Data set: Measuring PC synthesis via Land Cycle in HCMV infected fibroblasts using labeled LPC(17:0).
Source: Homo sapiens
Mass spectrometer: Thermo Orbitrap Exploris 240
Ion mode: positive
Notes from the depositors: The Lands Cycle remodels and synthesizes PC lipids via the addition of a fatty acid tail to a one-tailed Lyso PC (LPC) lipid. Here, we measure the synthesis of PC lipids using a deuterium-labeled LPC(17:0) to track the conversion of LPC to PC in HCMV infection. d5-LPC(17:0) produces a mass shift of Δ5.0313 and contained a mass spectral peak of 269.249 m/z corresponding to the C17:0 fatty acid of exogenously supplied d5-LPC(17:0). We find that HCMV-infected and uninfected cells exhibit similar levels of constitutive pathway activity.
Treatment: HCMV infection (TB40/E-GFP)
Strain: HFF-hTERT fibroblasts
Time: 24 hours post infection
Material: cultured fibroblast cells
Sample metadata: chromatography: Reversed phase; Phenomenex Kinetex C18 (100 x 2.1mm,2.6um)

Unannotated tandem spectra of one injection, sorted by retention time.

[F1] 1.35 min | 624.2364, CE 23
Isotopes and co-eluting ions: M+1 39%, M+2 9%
228.967   100%
316.000   72%
272.782   71%
255.729   71%
87.036   68%
346.969   63%
257.924   62%

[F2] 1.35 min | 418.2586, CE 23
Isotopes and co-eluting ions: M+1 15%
202.089   100%
148.956   58%
84.024   57%
295.163   55%
73.004   47%

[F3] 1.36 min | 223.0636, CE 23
223.064   100%
193.784   20%
50.919   20%
161.110   19%
162.090   18%
127.868   16%

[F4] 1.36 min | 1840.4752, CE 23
1829.946   100%
188.602   97%
1426.669   94%
819.512   90%
435.131   90%
254.764   87%
423.749   78%
212.384   77%

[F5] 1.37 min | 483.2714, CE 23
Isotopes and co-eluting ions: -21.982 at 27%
202.089   100%
112.502   73%
82.830   69%
112.509   68%
228.963   67%
129.365   61%
129.782   58%
160.412   56%

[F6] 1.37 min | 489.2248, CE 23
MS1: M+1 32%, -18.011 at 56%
489.225   100%
60.017   6%
70.079   6%
228.971   6%
109.844   5%
280.315   5%
231.788   5%
85.951   5%
59.973   4%

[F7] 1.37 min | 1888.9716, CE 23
266.729   100%
1135.014   93%
236.831   90%
525.009   88%
311.485   88%
277.549   87%
589.052   84%
1192.286   84%
311.515   73%

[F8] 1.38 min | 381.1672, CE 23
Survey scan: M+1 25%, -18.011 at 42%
381.167   100%
120.072   6%
213.863   6%
134.094   5%
84.979   5%

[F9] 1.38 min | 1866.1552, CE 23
228.961   100%
228.975   71%
202.089   65%
600.685   41%
861.944   37%
1721.596   37%
539.980   37%
346.321   35%
1567.176   34%
325.742   34%

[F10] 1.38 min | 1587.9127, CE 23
202.089   100%
1002.312   66%
327.690   56%
191.733   56%
653.723   56%
1170.955   56%
267.658   56%
802.410   54%
1367.790   54%
584.815   51%

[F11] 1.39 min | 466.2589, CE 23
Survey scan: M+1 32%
84.891   100%
191.230   87%
455.200   83%
85.087   82%
422.990   82%

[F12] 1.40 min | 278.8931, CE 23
228.971   100%
82.961   69%
56.011   67%

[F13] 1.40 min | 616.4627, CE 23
100.356   100%
223.314   96%
167.982   94%
128.575   93%

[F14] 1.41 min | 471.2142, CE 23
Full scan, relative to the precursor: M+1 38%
471.215   100%
462.074   37%
117.845   32%
232.004   31%
75.000   31%
187.084   31%
115.144   30%
89.012   29%
162.892   27%

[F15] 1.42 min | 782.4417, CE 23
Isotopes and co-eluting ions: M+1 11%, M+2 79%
432.694   100%
430.696   84%
548.611   76%
490.652   72%
488.655   44%
550.608   43%
546.614   31%
606.570   30%
256.821   29%
374.735   28%

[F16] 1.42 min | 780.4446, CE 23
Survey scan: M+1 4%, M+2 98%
430.697   100%
488.655   65%
546.614   60%
548.611   55%
432.694   52%
490.652   45%
428.700   35%
606.569   32%
372.738   30%
256.821   24%

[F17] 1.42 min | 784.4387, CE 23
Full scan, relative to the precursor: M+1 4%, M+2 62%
432.693   100%
550.607   76%
434.690   67%
490.652   58%
548.611   47%
430.697   47%
374.735   39%
608.566   29%
256.820   27%
552.604   26%

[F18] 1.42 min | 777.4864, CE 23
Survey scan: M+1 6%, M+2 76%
488.656   100%
546.613   98%
430.697   89%
428.701   64%
228.966   58%
604.571   48%
372.738   43%
486.658   42%
202.089   39%
370.741   30%

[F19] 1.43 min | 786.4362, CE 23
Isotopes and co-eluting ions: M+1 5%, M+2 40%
434.690   100%
432.693   76%
552.605   67%
550.607   58%
436.688   43%
490.652   38%
610.561   38%
374.735   35%
256.821   27%
376.732   24%

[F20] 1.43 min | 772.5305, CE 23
228.970   100%
668.394   79%
94.077   73%
239.096   71%
658.046   70%
437.439   67%

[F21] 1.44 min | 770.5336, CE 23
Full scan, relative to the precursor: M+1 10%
228.964   100%
202.089   73%
590.869   57%
646.931   49%
624.411   48%
175.942   48%
499.341   47%
201.206   45%
261.193   44%
177.112   43%

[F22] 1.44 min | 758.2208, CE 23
299.061   100%
503.107   63%
281.051   62%
429.089   56%
355.070   46%
415.037   44%
359.027   32%
239.095   26%
149.045   19%
221.085   17%

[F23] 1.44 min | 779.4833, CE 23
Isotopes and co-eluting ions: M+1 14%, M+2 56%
430.696   100%
488.656   72%
546.615   66%
432.692   65%
548.610   58%
490.653   56%
256.821   45%
372.738   45%
428.699   40%
606.566   34%

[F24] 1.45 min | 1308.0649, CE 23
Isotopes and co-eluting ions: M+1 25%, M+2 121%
782.441   100%
784.438   65%
780.444   61%
958.314   15%
778.447   15%
786.436   13%
956.317   12%
960.307   6%
666.526   5%
1016.274   3%

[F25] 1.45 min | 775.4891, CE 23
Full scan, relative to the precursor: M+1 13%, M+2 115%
428.702   100%
486.658   94%
202.089   90%
228.963   80%
602.572   56%
756.697   51%
463.850   48%
230.900   47%
171.195   46%
290.074   44%

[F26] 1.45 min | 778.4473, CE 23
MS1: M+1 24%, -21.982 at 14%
430.696   100%
546.614   76%
428.700   75%
488.655   66%
486.659   42%
604.572   36%
544.617   32%
254.824   29%
372.738   26%
370.741   26%

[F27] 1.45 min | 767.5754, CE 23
228.961   100%
317.987   56%
326.807   54%
256.066   54%
316.316   50%
163.208   48%

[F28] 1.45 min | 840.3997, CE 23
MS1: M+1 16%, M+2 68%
782.439   100%
780.443   99%
548.612   85%
784.438   59%
430.698   56%
254.824   43%
256.821   40%
666.525   36%
432.694   33%
664.528   32%

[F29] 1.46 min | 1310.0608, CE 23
784.438   100%
782.441   82%
786.435   40%
780.444   36%
958.315   12%
960.312   11%
788.430   7%
778.446   7%
956.319   6%
962.308   5%

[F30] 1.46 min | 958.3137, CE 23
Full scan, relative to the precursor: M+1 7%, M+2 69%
666.524   100%
548.611   79%
664.527   73%
550.608   60%
608.566   47%
606.569   47%
668.521   40%
546.614   39%
782.441   35%
490.653   33%
